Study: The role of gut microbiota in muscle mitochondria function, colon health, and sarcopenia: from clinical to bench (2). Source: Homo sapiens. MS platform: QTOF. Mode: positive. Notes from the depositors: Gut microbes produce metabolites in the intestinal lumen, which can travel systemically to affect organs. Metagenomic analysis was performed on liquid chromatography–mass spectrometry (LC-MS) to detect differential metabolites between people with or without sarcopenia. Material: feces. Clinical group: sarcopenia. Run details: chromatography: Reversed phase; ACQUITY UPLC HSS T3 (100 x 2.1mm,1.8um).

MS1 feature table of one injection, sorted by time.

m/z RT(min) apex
455.314 11.57 6.7e2
417.336 11.57 2.5e2
556.440 11.58 3.0e2
87.044 11.64 4.1e2
600.466 11.64 2.6e2
395.313 11.67 5.0e2
445.367 11.68 1.1e3
556.442 11.68 2.9e2
663.452 11.73 7.8e2
429.333 11.75 4.2e2
469.328 11.76 3.9e2
399.307 11.77 2.6e2
453.333 11.79 3.2e2
685.433 11.82 3.8e2
158.964 11.84 4.1e2
431.351 11.84 3.7e2
487.360 11.85 3.2e2
399.307 11.93 2.7e2
429.333 11.96 3.6e2
87.044 11.97 3.6e2
535.269 12.02 5.4e2
487.360 12.04 3.8e2
570.915 12.05 6.9e2
130.159 12.06 6.1e2
469.328 12.06 4.9e2
80.948 12.07 1.1e3
229.141 12.07 4.1e2
244.954 12.08 7.9e2
184.889 12.08 6.0e2
278.955 12.12 7.1e2
436.944 12.13 5.7e2
82.998 12.14 1.1e3
480.978 12.14 9.1e2
578.958 12.14 8.8e2
457.283 12.14 6.3e2
141.040 12.14 5.5e2
381.297 12.14 5.2e2
556.964 12.15 1.2e3
354.941 12.15 9.0e2
187.064 12.15 8.2e2
342.960 12.15 4.0e2
576.935 12.16 4.4e2
812.932 12.16 4.0e2
532.927 12.16 3.5e2
418.946 12.16 8.6e2
888.917 12.16 4.3e2
590.914 12.17 7.4e2
345.054 12.17 3.4e2
159.970 12.18 1.3e3
315.964 12.18 7.7e2
374.938 12.18 7.2e2
102.969 12.18 6.9e2
199.001 12.18 6.0e2
175.028 12.18 5.6e2
434.922 12.18 5.6e2
512.930 12.18 5.0e2
333.017 12.19 3.3e2
100.957 12.19 3.2e2
200.023 12.19 3.0e2
200.997 12.19 2.8e2
356.940 12.20 7.8e2
292.910 12.20 2.8e2
130.159 12.24 2.7e2
280.954 12.24 2.4e2
456.941 12.25 3.8e2
216.950 12.28 2.7e2
278.955 12.29 4.7e2
344.984 12.31 5.8e2
272.937 12.35 3.2e2
186.119 12.36 2.6e2
205.143 12.39 4.0e2
74.932 12.40 6.8e2
80.948 12.41 4.4e2
87.044 12.41 8.5e2
107.070 12.44 6.0e2
68.994 12.45 3.3e2
104.993 12.47 6.3e2
89.060 12.48 5.0e2
262.981 12.48 4.4e2
94.041 12.49 3.9e2
338.967 12.49 3.8e2
82.998 12.51 3.2e2
86.061 12.53 3.9e2
107.967 12.54 5.4e2
71.953 12.54 3.3e2
74.932 12.54 3.1e2
124.024 12.61 8.7e2
159.992 12.61 4.5e2
272.937 12.61 3.0e2
187.064 12.64 4.3e2
175.028 12.64 3.5e2
82.998 12.66 3.1e2
145.008 12.66 2.6e2
94.041 12.66 4.1e2
194.963 12.80 4.1e2
142.938 12.82 4.6e2
218.974 12.84 3.8e2
87.938 12.92 5.9e2
116.437 12.92 5.3e2
108.451 12.93 2.8e2
81.938 12.95 3.0e2
107.967 12.95 2.5e2
130.966 13.01 4.3e2
74.932 13.01 3.5e2
144.982 13.02 8.8e2
218.925 13.02 4.4e2
115.957 13.05 3.0e2
85.943 13.08 2.3e2
56.966 13.10 3.0e2
191.022 13.12 3.3e2
86.061 13.12 2.8e2
90.936 13.14 4.0e2
141.006 13.16 3.8e2
140.951 13.22 5.6e2
100.957 13.22 4.7e2
91.015 13.23 2.7e2
99.925 13.24 5.1e2
142.938 13.25 2.8e2
159.033 13.28 2.6e2
234.890 13.29 3.4e2
350.902 13.31 3.1e2
91.015 13.34 3.3e2
100.973 13.34 3.1e2
90.936 13.34 3.6e2
116.928 13.34 2.8e2
61.527 13.36 4.2e2
158.018 13.39 2.9e2
71.930 13.40 2.9e2
130.966 13.41 3.9e2
262.981 13.42 3.4e2
85.944 13.43 3.5e2
170.982 13.43 2.6e2
56.966 13.47 3.7e2
86.061 13.50 3.1e2
158.019 13.52 3.0e2
87.938 13.54 3.7e2
55.935 13.54 3.3e2
131.974 13.55 3.6e2
116.928 13.58 3.2e2
71.930 13.58 2.9e2
159.033 13.59 3.8e2
217.038 13.59 3.4e2
233.004 13.59 3.2e2
148.976 13.59 2.8e2
74.932 13.63 3.5e2
99.924 13.63 3.3e2
80.948 13.63 2.9e2
184.045 13.69 2.8e2
80.948 13.71 2.7e2
116.928 13.73 3.2e2
84.996 13.73 2.9e2
371.941 13.74 3.6e2
170.983 13.74 2.9e2
100.974 13.75 3.9e2
81.070 13.76 2.9e2
288.908 13.77 2.4e2
80.948 13.79 2.6e2
100.979 13.85 3.0e2
148.976 13.86 2.3e2
